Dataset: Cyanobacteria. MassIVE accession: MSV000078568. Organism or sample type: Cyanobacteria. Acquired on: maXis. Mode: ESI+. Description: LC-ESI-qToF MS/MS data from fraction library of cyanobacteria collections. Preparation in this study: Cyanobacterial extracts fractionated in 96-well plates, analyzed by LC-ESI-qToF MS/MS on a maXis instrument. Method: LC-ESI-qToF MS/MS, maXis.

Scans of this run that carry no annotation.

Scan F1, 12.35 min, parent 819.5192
strong, >15% at m/z 751.5331, 752.5358.
weak, <15% at m/z 259.0837, 278.8148, 469.2737, 523.3168, 650.9665, 749.5083, 750.5074, 750.5766, 753.5342, 773.5253, 774.5142, 817.5815.

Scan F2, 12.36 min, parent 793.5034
strong, >15% at m/z 469.2794, 725.5167, 726.5201.
weak, <15% at m/z 219.0840, 497.3060, 611.2868, 727.5143, 757.0218, 789.5166, 789.5593, 790.5615, 791.4612, 791.9333, 793.5078.

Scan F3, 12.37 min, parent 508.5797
strong, >15% at m/z 508.5797.
weak, <15% at m/z 140.0180, 150.1209, 222.1288, 226.9633, 250.2639, 251.1557, 253.1595, 271.3156, 284.3022, 285.3300, 458.4874, 494.4774, 506.5543.

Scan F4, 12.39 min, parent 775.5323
strong, >15% at m/z 495.2950, 497.3054, 775.5339.
weak, <15% at m/z 114.1032, 121.1021, 185.0438, 495.3589, 496.2921, 498.3208, 519.2969, 520.2838, 523.3234, 615.4948, 773.5653.

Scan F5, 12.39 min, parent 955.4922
strong, >15% at m/z 226.9546, 495.2921, 751.5366, 752.5385, 773.5145, 909.4891.
weak, <15% at m/z 158.9653, 434.1891, 509.2795, 523.3083, 535.2823, 753.5338, 774.5297, 951.9425.

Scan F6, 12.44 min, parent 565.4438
strong, >15% at m/z 311.2596, 313.2726, 549.4912, 565.4431.
weak, <15% at m/z 158.9635, 226.9581, 255.2267, 285.2448, 309.1674, 312.2656, 314.2759, 362.9206, 549.5624, 562.4825.

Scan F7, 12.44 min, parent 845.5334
strong, >15% at m/z 777.5497, 778.5519, 779.5560.
weak, <15% at m/z 281.0563, 495.2915, 496.2983, 597.3182, 775.5347, 776.5251, 780.5420, 799.5222, 842.5275, 842.6638, 843.5824.

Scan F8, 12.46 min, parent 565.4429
strong, >15% at m/z 430.9139, 565.4453.
weak, <15% at m/z 158.9622, 226.9550, 285.2429, 294.9362, 311.2615, 312.2651, 313.2746, 314.2788, 339.2913, 362.9309, 549.4915, 550.4899.

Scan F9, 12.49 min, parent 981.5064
strong, >15% at m/z 158.9692, 226.9526, 777.5452, 778.5533, 779.5625, 799.5154, 843.5869, 935.4993, 936.4988.
weak, <15% at m/z 261.1349, 319.2234, 522.3327, 716.5548, 800.5439.

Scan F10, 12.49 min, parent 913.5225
strong, >15% at m/z 777.5481, 778.5499, 779.5392.
weak, <15% at m/z 147.0662, 239.2416, 497.3094, 521.3033, 523.6034, 618.4714, 775.5355, 780.5558, 783.3726, 909.7181, 911.6012.

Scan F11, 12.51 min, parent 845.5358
strong, >15% at m/z 777.5485, 778.5514, 779.5539.
weak, <15% at m/z 259.0779, 497.3077, 498.3073, 521.3088, 522.3066, 561.3077, 780.5534, 799.5273, 800.5336, 843.5475, 845.5322.

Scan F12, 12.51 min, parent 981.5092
strong, >15% at m/z 301.2098, 497.3008, 561.3019, 777.5479, 778.5528, 779.5551, 799.5135, 935.5062.
weak, <15% at m/z 259.0784, 299.0771, 474.4513, 522.3055, 563.3173, 800.5398.

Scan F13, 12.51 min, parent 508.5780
strong, >15% at m/z 256.2562, 508.5794.
weak, <15% at m/z 121.1043, 158.1507, 226.9570, 270.3227, 283.2758, 284.3018, 286.3021, 419.5013, 422.7929, 438.9834, 471.7845, 505.8877.
